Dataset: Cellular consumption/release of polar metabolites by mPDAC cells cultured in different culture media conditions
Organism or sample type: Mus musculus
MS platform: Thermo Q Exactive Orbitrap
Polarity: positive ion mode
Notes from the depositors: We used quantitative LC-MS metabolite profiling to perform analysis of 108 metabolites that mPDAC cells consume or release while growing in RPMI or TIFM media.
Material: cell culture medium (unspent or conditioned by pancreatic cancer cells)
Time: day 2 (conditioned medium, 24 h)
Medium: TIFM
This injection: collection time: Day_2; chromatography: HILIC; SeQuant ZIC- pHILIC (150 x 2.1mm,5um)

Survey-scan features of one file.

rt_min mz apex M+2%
2.00 155.740 2.7e5 -
2.00 146.713 2.4e5 -
2.02 320.317 8.1e5 -
2.02 281.139 7.7e5 -
2.02 357.301 7.5e5 -
2.02 119.086 7.4e5 -
2.02 135.081 6.2e5 -
2.02 427.304 6.1e5 -
2.02 748.596 5.4e5 -
2.02 302.356 5.3e5 -
2.02 449.350 5.1e5 -
2.02 553.836 4.6e5 -
2.02 289.275 4.4e5 -
2.02 586.862 3.7e5 -
2.02 256.783 3.6e5 -
2.02 452.396 3.6e5 -
2.02 271.376 3.3e5 -
2.02 351.207 2.9e5 -
2.04 650.544 6.8e5 -
2.04 690.533 6.5e5 -
2.04 356.353 5.7e5 -
2.04 553.826 4.3e5 -
2.04 791.551 4.0e5 -
2.04 789.552 3.9e5 -
2.04 814.689 3.7e5 -
2.04 294.448 3.5e5 -
2.04 482.208 3.1e5 -
2.04 384.587 3.0e5 -
2.04 330.337 2.6e5 -
2.05 377.347 6.7e5 -
2.05 82.514 4.3e5 -
2.05 697.578 2.4e5 -
2.05 271.361 2.2e5 -
2.07 316.285 7.9e5 -
2.07 771.505 7.5e5 -
2.07 451.289 6.7e5 -
2.07 706.592 4.7e5 -
2.07 289.258 4.3e5 -
2.07 299.259 4.3e5 -
2.07 271.228 3.5e5 -
2.07 294.228 3.5e5 -
2.07 397.294 3.4e5 -
2.07 387.312 3.3e5 -
2.07 409.282 3.3e5 -
2.07 350.414 2.9e5 -
2.07 579.533 2.7e5 -
2.07 356.288 2.7e5 -
2.07 548.445 2.4e5 -
2.07 570.458 2.3e5 -
2.07 545.425 2.2e5 -
2.09 299.163 5.2e5 -
2.09 319.285 4.2e5 -
2.09 327.254 3.8e5 -
2.09 420.203 3.6e5 -
2.09 345.265 3.4e5 -
2.09 157.170 3.0e5 -
2.09 713.545 2.8e5 -
2.09 672.561 2.6e5 -
2.09 428.307 2.5e5 -
2.11 437.194 8.0e5 -
2.11 680.572 5.0e5 -
2.11 208.155 3.5e5 -
2.11 544.342 3.4e5 -
2.11 314.278 3.4e5 -
2.11 468.391 2.2e5 -
2.11 73.170 2.1e5 -
2.13 316.213 5.5e5 -
2.13 332.288 5.5e5 -
2.13 267.123 2.9e5 -
2.13 354.337 2.4e5 -
2.13 287.221 2.3e5 -
2.13 660.162 2.3e5 -
2.13 264.964 1.6e5 -
2.15 191.128 4.8e5 -
2.15 119.086 4.3e5 -
2.15 693.536 3.9e5 -
2.15 865.321 3.1e5 -
2.15 298.085 2.4e5 -
2.15 77.302 2.2e5 -
2.15 585.272 2.1e5 -
2.15 687.517 2.1e5 -
2.15 503.387 2.0e5 -
2.15 419.171 2.0e5 -
2.15 510.357 1.9e5 -
2.15 85.211 1.7e5 -
2.15 138.051 1.7e5 -
2.17 790.549 6.9e5 -
2.17 376.176 2.9e5 -
2.17 517.332 2.4e5 -
2.17 199.170 2.1e5 -
2.17 171.524 1.3e5 -
2.19 818.580 5.2e5 -
2.19 501.372 4.8e5 -
2.19 272.186 3.6e5 -
2.19 456.447 3.3e5 -
2.19 388.343 1.7e5 -
2.19 523.471 1.5e5 -
2.19 668.219 1.5e5 -
2.21 525.376 5.7e5 -
2.21 234.134 3.6e5 -
